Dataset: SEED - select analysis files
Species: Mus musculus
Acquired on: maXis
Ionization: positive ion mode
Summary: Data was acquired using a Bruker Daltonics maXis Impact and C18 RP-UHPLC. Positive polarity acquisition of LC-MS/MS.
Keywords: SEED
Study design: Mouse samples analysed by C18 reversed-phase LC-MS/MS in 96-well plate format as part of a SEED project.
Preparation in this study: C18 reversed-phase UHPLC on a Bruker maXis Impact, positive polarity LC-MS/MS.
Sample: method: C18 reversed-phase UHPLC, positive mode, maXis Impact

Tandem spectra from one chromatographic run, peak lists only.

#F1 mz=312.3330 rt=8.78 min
Ion m/z & intensity \\
88.077 & 154 \\
310.313 & 22 \\
312.333 & 999 \\

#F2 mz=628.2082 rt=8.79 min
Ion m/z & intensity \\
73.049 & 87 \\
91.059 & 69 \\
149.048 & 70 \\
167.059 & 108 \\
223.069 & 619 \\
224.069 & 123 \\
225.048 & 310 \\
226.050 & 59 \\
267.005 & 63 \\
281.058 & 113 \\
285.016 & 418 \\
286.017 & 115 \\
287.015 & 64 \\
297.089 & 100 \\
299.069 & 556 \\
300.069 & 138 \\
301.066 & 77 \\
303.029 & 49 \\
341.025 & 53 \\
355.078 & 999 \\
356.079 & 375 \\
357.076 & 202 \\
358.077 & 41 \\
359.036 & 269 \\
360.036 & 88 \\
361.033 & 44 \\
371.110 & 227 \\
372.109 & 95 \\
373.094 & 56 \\
429.100 & 95 \\

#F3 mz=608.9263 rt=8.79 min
Ion m/z & intensity \\
87.046 & 178 \\
203.133 & 45 \\
261.230 & 47 \\
279.237 & 77 \\
355.077 & 47 \\
547.282 & 221 \\
548.284 & 54 \\
588.401 & 64 \\
588.904 & 60 \\
605.490 & 72 \\
606.493 & 40 \\
607.306 & 999 \\

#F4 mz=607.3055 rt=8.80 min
Ion m/z & intensity \\
87.046 & 297 \\
307.232 & 142 \\
321.246 & 48 \\
547.286 & 246 \\
548.282 & 72 \\
588.403 & 79 \\
604.427 & 71 \\
605.399 & 69 \\
605.490 & 999 \\
607.306 & 939 \\

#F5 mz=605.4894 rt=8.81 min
Ion m/z & intensity \\
307.232 & 148 \\
308.236 & 30 \\
321.247 & 87 \\
322.253 & 18 \\
603.422 & 15 \\
605.489 & 999 \\

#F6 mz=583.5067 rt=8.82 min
Ion m/z & intensity \\
81.071 & 106 \\
83.088 & 102 \\
95.087 & 160 \\
97.103 & 283 \\
107.088 & 100 \\
109.103 & 185 \\
111.120 & 232 \\
119.088 & 72 \\
121.104 & 299 \\
123.118 & 153 \\
125.136 & 95 \\
133.104 & 149 \\
135.120 & 317 \\
137.099 & 115 \\
137.135 & 122 \\
139.115 & 182 \\
147.119 & 187 \\
149.135 & 109 \\
151.116 & 99 \\
151.152 & 161 \\
153.130 & 218 \\
161.137 & 192 \\
165.132 & 240 \\
179.147 & 203 \\
193.167 & 85 \\
197.158 & 79 \\
217.200 & 949 \\
218.203 & 124 \\
235.211 & 999 \\
236.215 & 173 \\
253.222 & 592 \\
254.223 & 116 \\
263.245 & 108 \\
285.250 & 338 \\
559.377 & 94 \\
580.474 & 122 \\

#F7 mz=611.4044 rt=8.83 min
Ion m/z & intensity \\
87.046 & 164 \\
261.225 & 89 \\
279.239 & 133 \\
311.304 & 190 \\
462.240 & 44 \\
547.281 & 44 \\
548.286 & 412 \\
549.293 & 112 \\
580.312 & 52 \\
588.399 & 74 \\
608.310 & 999 \\
608.498 & 220 \\
609.313 & 370 \\
609.456 & 42 \\
611.403 & 892 \\

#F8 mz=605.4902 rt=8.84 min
Ion m/z & intensity \\
87.047 & 21 \\
307.233 & 192 \\
308.235 & 40 \\
321.247 & 107 \\
322.252 & 23 \\
461.246 & 10 \\
547.282 & 125 \\
548.291 & 51 \\
579.312 & 8 \\
603.422 & 55 \\
605.489 & 999 \\

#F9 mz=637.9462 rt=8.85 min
Ion m/z & intensity \\
87.046 & 999 \\
88.050 & 75 \\
117.094 & 117 \\
145.090 & 105 \\
157.125 & 46 \\
175.138 & 66 \\
200.125 & 50 \\
203.135 & 141 \\
309.284 & 50 \\
341.201 & 99 \\
417.252 & 95 \\
475.292 & 42 \\
533.342 & 51 \\
591.387 & 72 \\
617.422 & 232 \\
617.925 & 108 \\
618.427 & 58 \\

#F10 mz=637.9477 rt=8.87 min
Ion m/z & intensity \\
87.046 & 999 \\
117.093 & 94 \\
145.088 & 54 \\
175.135 & 56 \\
203.135 & 134 \\
233.181 & 52 \\
341.205 & 101 \\
359.216 & 77 \\
417.254 & 86 \\
475.295 & 54 \\
533.338 & 56 \\
591.383 & 70 \\
617.422 & 274 \\
617.920 & 151 \\
618.415 & 74 \\
635.173 & 41 \\
635.464 & 49 \\

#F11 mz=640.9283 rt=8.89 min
Ion m/z & intensity \\
87.046 & 245 \\
88.049 & 12 \\
117.095 & 15 \\
145.089 & 16 \\
203.132 & 58 \\
283.267 & 13 \\
310.320 & 14 \\
359.218 & 46 \\
360.228 & 12 \\
399.247 & 20 \\
417.255 & 37 \\
475.300 & 13 \\
476.302 & 14 \\
515.322 & 16 \\
533.351 & 13 \\
588.404 & 16 \\
591.386 & 16 \\
617.419 & 107 \\
617.924 & 57 \\
618.425 & 38 \\
637.403 & 13 \\
637.459 & 12 \\
639.419 & 25 \\
640.927 & 999 \\

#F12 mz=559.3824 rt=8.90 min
Ion m/z & intensity \\
87.044 & 29 \\
157.127 & 70 \\
240.929 & 29 \\
352.811 & 28 \\
515.337 & 64 \\
519.279 & 34 \\
536.373 & 99 \\
536.877 & 38 \\
556.398 & 31 \\
557.393 & 37 \\
559.386 & 999 \\

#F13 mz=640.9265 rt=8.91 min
Ion m/z & intensity \\
87.046 & 196 \\
88.051 & 29 \\
203.134 & 39 \\
261.177 & 25 \\
283.269 & 23 \\
311.301 & 41 \\
341.202 & 25 \\
359.217 & 26 \\
417.255 & 37 \\
475.304 & 28 \\
533.347 & 38 \\
588.403 & 34 \\
617.379 & 40 \\
617.424 & 63 \\
617.923 & 60 \\
638.456 & 27 \\
640.930 & 999 \\

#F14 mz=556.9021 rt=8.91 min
Ion m/z & intensity \\
87.046 & 336 \\
90.980 & 254 \\
133.089 & 269 \\
157.125 & 403 \\
216.925 & 263 \\
226.962 & 240 \\
355.079 & 289 \\
519.274 & 374 \\
536.375 & 596 \\
553.382 & 324 \\
553.860 & 570 \\
554.382 & 999 \\
555.382 & 517 \\

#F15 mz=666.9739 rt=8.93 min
Ion m/z & intensity \\
87.046 & 999 \\
88.050 & 52 \\
117.095 & 136 \\
145.089 & 106 \\
200.130 & 64 \\
203.135 & 218 \\
226.957 & 74 \\
233.180 & 62 \\
261.177 & 100 \\
311.306 & 47 \\
359.219 & 78 \\
417.266 & 72 \\
475.306 & 61 \\
515.329 & 54 \\
533.340 & 89 \\
599.441 & 110 \\
617.421 & 60 \\
646.449 & 194 \\
646.948 & 146 \\
649.419 & 68 \\
650.441 & 44 \\
663.439 & 84 \\
665.427 & 92 \\

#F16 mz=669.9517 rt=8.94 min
Ion m/z & intensity \\
81.034 & 12 \\
87.046 & 208 \\
88.049 & 12 \\
145.090 & 19 \\
200.127 & 12 \\
203.134 & 50 \\
226.958 & 12 \\
229.147 & 9 \\
261.180 & 10 \\
319.218 & 10 \\
359.213 & 12 \\
399.246 & 11 \\
417.253 & 16 \\
457.285 & 9 \\
475.300 & 14 \\
533.345 & 18 \\
591.389 & 20 \\
599.448 & 22 \\
600.449 & 10 \\
621.434 & 9 \\
646.446 & 80 \\
646.943 & 56 \\
647.429 & 13 \\
649.434 & 11 \\
666.794 & 10 \\
667.132 & 11 \\
668.451 & 9 \\
669.951 & 999 \\

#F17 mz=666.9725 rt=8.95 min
Ion m/z & intensity \\
81.033 & 41 \\
87.046 & 999 \\
115.079 & 44 \\
117.092 & 70 \\
145.090 & 69 \\
175.136 & 45 \\
203.134 & 226 \\
233.181 & 43 \\
261.176 & 66 \\
341.206 & 81 \\
417.257 & 99 \\
475.302 & 76 \\
533.344 & 56 \\
599.443 & 76 \\
646.444 & 230 \\
646.952 & 140 \\
647.454 & 135 \\
647.951 & 41 \\
663.450 & 40 \\

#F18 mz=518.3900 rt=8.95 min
Ion m/z & intensity \\
249.076 & 44 \\
305.139 & 236 \\
361.204 & 999 \\
362.208 & 229 \\
417.266 & 495 \\
418.269 & 102 \\
473.333 & 245 \\
474.333 & 86 \\
515.372 & 139 \\
516.378 & 47 \\

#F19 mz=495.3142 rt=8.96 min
Ion m/z & intensity \\
90.980 & 86 \\
158.970 & 108 \\
184.893 & 63 \\
185.896 & 43 \\
251.053 & 73 \\
307.120 & 89 \\
308.114 & 44 \\
363.182 & 113 \\
364.188 & 53 \\
419.252 & 41 \\
441.229 & 77 \\
493.241 & 104 \\
493.559 & 54 \\
495.313 & 999 \\

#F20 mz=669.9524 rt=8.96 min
Ion m/z & intensity \\
81.034 & 13 \\
87.046 & 189 \\
145.089 & 13 \\
200.127 & 10 \\
203.133 & 49 \\
226.959 & 11 \\
229.150 & 9 \\
261.178 & 17 \\
341.204 & 20 \\
359.210 & 10 \\
399.246 & 14 \\
417.257 & 27 \\
457.288 & 9 \\
475.301 & 20 \\
533.341 & 17 \\
591.390 & 18 \\
599.447 & 12 \\
600.445 & 10 \\
617.413 & 8 \\
646.446 & 78 \\
646.947 & 38 \\
647.448 & 28 \\
649.422 & 17 \\
667.457 & 8 \\
669.952 & 999 \\

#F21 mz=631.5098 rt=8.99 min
Ion m/z & intensity \\
321.249 & 499 \\
322.251 & 89 \\
333.250 & 999 \\
334.251 & 242 \\
335.256 & 42 \\
631.508 & 424 \\

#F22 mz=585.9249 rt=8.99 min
Ion m/z & intensity \\
87.044 & 124 \\
99.086 & 197 \\
157.126 & 999 \\
215.169 & 124 \\
519.280 & 261 \\
565.401 & 402 \\
565.899 & 274 \\
566.399 & 217 \\
582.385 & 150 \\
582.884 & 487 \\
583.396 & 246 \\

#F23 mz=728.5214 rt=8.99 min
Ion m/z & intensity \\
87.048 & 18 \\
116.081 & 15 \\
117.093 & 65 \\
175.138 & 77 \\
186.131 & 30 \\
233.178 & 25 \\
291.224 & 19 \\
313.209 & 27 \\
331.215 & 14 \\
371.256 & 16 \\
389.264 & 31 \\
390.263 & 13 \\
429.296 & 20 \\
447.307 & 32 \\
487.337 & 20 \\
505.345 & 15 \\
599.443 & 82 \\
600.442 & 26 \\
679.491 & 14 \\
724.838 & 113 \\
725.172 & 169 \\
725.268 & 14 \\
725.508 & 196 \\
725.844 & 70 \\
726.188 & 81 \\
726.517 & 49 \\
726.850 & 15 \\
727.006 & 19 \\
728.521 & 999 \\

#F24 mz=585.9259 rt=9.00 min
Ion m/z & intensity \\
99.084 & 273 \\
115.080 & 168 \\
157.127 & 445 \\
519.275 & 664 \\
565.402 & 999 \\
565.902 & 412 \\
566.407 & 174 \\
582.381 & 351 \\
582.889 & 953 \\
583.395 & 304 \\

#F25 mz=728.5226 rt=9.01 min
Ion m/z & intensity \\
81.035 & 15 \\
87.045 & 22 \\
99.084 & 31 \\
115.080 & 18 \\
117.094 & 35 \\
157.129 & 24 \\
175.139 & 44 \\
186.127 & 25 \\
215.153 & 32 \\
233.185 & 22 \\
331.216 & 36 \\
389.266 & 30 \\
447.304 & 30 \\
487.340 & 23 \\
503.328 & 16 \\
599.453 & 47 \\
600.453 & 21 \\
698.476 & 19 \\
724.842 & 99 \\
725.173 & 234 \\
725.514 & 294 \\
725.849 & 156 \\
726.184 & 84 \\
726.528 & 100 \\
727.001 & 17 \\
728.523 & 999 \\

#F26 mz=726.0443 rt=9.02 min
Ion m/z & intensity \\
81.033 & 316 \\
87.046 & 999 \\
99.082 & 357 \\
115.077 & 427 \\
117.095 & 565 \\
157.124 & 314 \\
175.138 & 576 \\
186.131 & 262 \\
203.134 & 215 \\
226.951 & 187 \\
233.182 & 664 \\
291.224 & 236 \\
313.205 & 198 \\
417.268 & 206 \\
438.296 & 314 \\
505.347 & 198 \\
519.282 & 258 \\
591.394 & 201 \\
599.443 & 546 \\
600.459 & 241 \\
621.437 & 522 \\
679.480 & 203 \\

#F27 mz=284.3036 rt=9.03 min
Ion m/z & intensity \\
70.068 & 80 \\
83.088 & 35 \\
84.084 & 161 \\
95.090 & 35 \\
97.105 & 57 \\
98.098 & 34 \\
115.969 & 28 \\
210.891 & 35 \\
266.291 & 171 \\
267.295 & 44 \\
284.304 & 999 \\

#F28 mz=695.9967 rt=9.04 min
Ion m/z & intensity \\
81.033 & 41 \\
87.047 & 999 \\
117.094 & 97 \\
145.088 & 43 \\
175.142 & 48 \\
200.129 & 101 \\
203.133 & 187 \\
226.960 & 54 \\
233.185 & 46 \\
261.178 & 90 \\
341.206 & 42 \\
417.258 & 61 \\
475.304 & 91 \\
533.340 & 46 \\
675.472 & 147 \\
675.971 & 134 \\
676.479 & 61 \\
692.491 & 59 \\
693.484 & 51 \\

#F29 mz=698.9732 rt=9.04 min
Ion m/z & intensity \\
81.033 & 9 \\
87.047 & 177 \\
88.050 & 14 \\
145.092 & 11 \\
200.128 & 20 \\
203.133 & 54 \\
204.138 & 11 \\
223.070 & 25 \\
226.960 & 11 \\
229.149 & 10 \\
261.179 & 28 \\
299.074 & 17 \\
319.222 & 14 \\
341.201 & 20 \\
355.081 & 31 \\
359.044 & 11 \\
359.220 & 9 \\
371.115 & 10 \\
399.250 & 9 \\
417.254 & 10 \\
429.099 & 13 \\
475.303 & 26 \\
533.339 & 13 \\
591.389 & 16 \\
649.429 & 9 \\
675.470 & 50 \\
675.972 & 29 \\
676.473 & 19 \\
696.496 & 9 \\
698.977 & 999 \\

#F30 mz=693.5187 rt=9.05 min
Ion m/z & intensity \\
87.047 & 999 \\
88.051 & 53 \\
117.093 & 96 \\
145.089 & 68 \\
157.127 & 70 \\
175.138 & 71 \\
200.129 & 70 \\
203.133 & 205 \\
226.955 & 58 \\
233.181 & 96 \\
261.179 & 75 \\
341.202 & 64 \\
359.215 & 46 \\
399.241 & 58 \\
417.259 & 94 \\
475.302 & 57 \\
533.341 & 51 \\
591.395 & 45 \\
631.427 & 49 \\
675.474 & 70 \\
690.561 & 47 \\
691.485 & 176 \\

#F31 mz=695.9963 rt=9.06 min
Ion m/z & intensity \\
87.047 & 999 \\
88.052 & 53 \\
117.094 & 70 \\
145.091 & 94 \\
175.137 & 72 \\
200.128 & 64 \\
203.133 & 153 \\
226.957 & 51 \\
233.181 & 56 \\
261.177 & 49 \\
341.206 & 60 \\
417.256 & 51 \\
475.304 & 62 \\
533.340 & 56 \\
649.427 & 44 \\
675.472 & 172 \\
675.970 & 128 \\
676.476 & 84 \\

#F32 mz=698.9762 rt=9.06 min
Ion m/z & intensity \\
81.033 & 17 \\
87.047 & 157 \\
88.051 & 8 \\
145.090 & 15 \\
167.061 & 8 \\
200.125 & 15 \\
203.135 & 55 \\
223.072 & 26 \\
225.048 & 15 \\
226.960 & 8 \\
261.178 & 21 \\
285.016 & 14 \\
299.070 & 37 \\
319.219 & 11 \\
341.202 & 23 \\
355.082 & 67 \\
356.077 & 13 \\
359.039 & 26 \\
359.217 & 11 \\
371.112 & 17 \\
399.244 & 11 \\
417.257 & 14 \\
429.102 & 19 \\
475.300 & 18 \\
533.349 & 16 \\
591.397 & 19 \\
631.411 & 9 \\
675.471 & 62 \\
675.976 & 40 \\
676.474 & 15 \\
676.980 & 10 \\
698.974 & 999 \\

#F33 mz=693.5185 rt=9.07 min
Ion m/z & intensity \\
87.047 & 999 \\
88.050 & 97 \\
117.095 & 71 \\
145.091 & 68 \\
175.141 & 51 \\
200.126 & 97 \\
203.133 & 232 \\
216.932 & 63 \\
226.955 & 96 \\
229.150 & 43 \\
233.183 & 65 \\
261.179 & 116 \\
341.205 & 82 \\
359.214 & 47 \\
399.245 & 75 \\
417.263 & 142 \\
457.291 & 48 \\
475.307 & 106 \\
533.344 & 85 \\
591.387 & 64 \\
649.441 & 88 \\
675.469 & 161 \\
676.451 & 40 \\
689.469 & 53 \\
690.482 & 53 \\
690.540 & 73 \\
691.483 & 186 \\

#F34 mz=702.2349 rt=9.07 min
Ion m/z & intensity \\
223.069 & 40 \\
299.069 & 41 \\
355.081 & 109 \\
359.039 & 41 \\
675.974 & 55 \\
698.471 & 369 \\
698.976 & 999 \\
699.478 & 547 \\
699.980 & 234 \\
700.479 & 55 \\

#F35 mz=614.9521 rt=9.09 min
Ion m/z & intensity \\
99.084 & 261 \\
115.077 & 125 \\
117.093 & 116 \\
133.089 & 163 \\
157.128 & 999 \\
175.136 & 116 \\
177.120 & 164 \\
216.929 & 193 \\
226.961 & 164 \\
344.825 & 160 \\
371.247 & 197 \\
429.295 & 149 \\
565.408 & 202 \\
594.421 & 393 \\
594.922 & 336 \\
595.430 & 148 \\
611.408 & 334 \\
611.908 & 724 \\
612.407 & 369 \\
612.944 & 134 \\
613.412 & 170 \\

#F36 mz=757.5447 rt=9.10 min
Ion m/z & intensity \\
87.046 & 15 \\
99.085 & 28 \\
117.094 & 92 \\
157.109 & 19 \\
175.138 & 54 \\
186.128 & 41 \\
216.928 & 31 \\
226.959 & 22 \\
233.183 & 27 \\
389.264 & 38 \\
563.392 & 25 \\
621.443 & 18 \\
691.495 & 17 \\
755.541 & 21 \\
756.041 & 17 \\
757.546 & 999 \\

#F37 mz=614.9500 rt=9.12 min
Ion m/z & intensity \\
87.048 & 298 \\
99.084 & 145 \\
107.971 & 138 \\
115.080 & 142 \\
117.094 & 183 \\
157.128 & 590 \\
215.170 & 147 \\
226.960 & 179 \\
255.166 & 149 \\
371.251 & 165 \\
401.313 & 136 \\
446.790 & 154 \\
479.282 & 183 \\
545.370 & 138 \\
594.421 & 337 \\
594.940 & 262 \\
596.409 & 190 \\
611.407 & 669 \\
611.913 & 999 \\
612.416 & 626 \\
612.928 & 179 \\
613.447 & 380 \\

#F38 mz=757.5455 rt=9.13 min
Ion m/z & intensity \\
117.094 & 66 \\
157.108 & 21 \\
175.137 & 43 \\
186.130 & 31 \\
200.128 & 13 \\
226.963 & 28 \\
233.181 & 29 \\
255.163 & 14 \\
313.203 & 14 \\
331.222 & 16 \\
389.261 & 30 \\
447.307 & 47 \\
487.338 & 15 \\
505.356 & 25 \\
563.395 & 40 \\
621.439 & 28 \\
661.468 & 17 \\
679.493 & 17 \\
727.500 & 25 \\
727.993 & 16 \\
755.524 & 32 \\
757.548 & 999 \\

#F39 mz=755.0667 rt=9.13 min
Ion m/z & intensity \\
87.047 & 310 \\
115.079 & 254 \\
117.095 & 524 \\
157.105 & 350 \\
157.130 & 336 \\
175.137 & 999 \\
186.132 & 273 \\
215.153 & 277 \\
216.926 & 235 \\
233.183 & 322 \\
244.174 & 251 \\
291.221 & 287 \\
313.206 & 186 \\
331.226 & 186 \\
371.254 & 275 \\
389.266 & 219 \\
390.271 & 186 \\
429.292 & 183 \\
447.302 & 421 \\
505.347 & 287 \\
563.403 & 219 \\
621.434 & 219 \\
737.533 & 383 \\

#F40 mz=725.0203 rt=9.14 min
Ion m/z & intensity \\
81.033 & 51 \\
87.047 & 999 \\
88.049 & 78 \\
99.085 & 77 \\
117.096 & 132 \\
145.091 & 80 \\
175.139 & 47 \\
186.130 & 42 \\
200.127 & 113 \\
203.135 & 204 \\
229.150 & 53 \\
233.180 & 47 \\
261.177 & 74 \\
319.220 & 64 \\
341.203 & 78 \\
359.218 & 72 \\
380.259 & 43 \\
399.249 & 45 \\
409.283 & 53 \\
417.259 & 81 \\
475.306 & 55 \\
591.396 & 45 \\
679.495 & 42 \\
704.494 & 123 \\
704.998 & 124 \\
707.486 & 70 \\
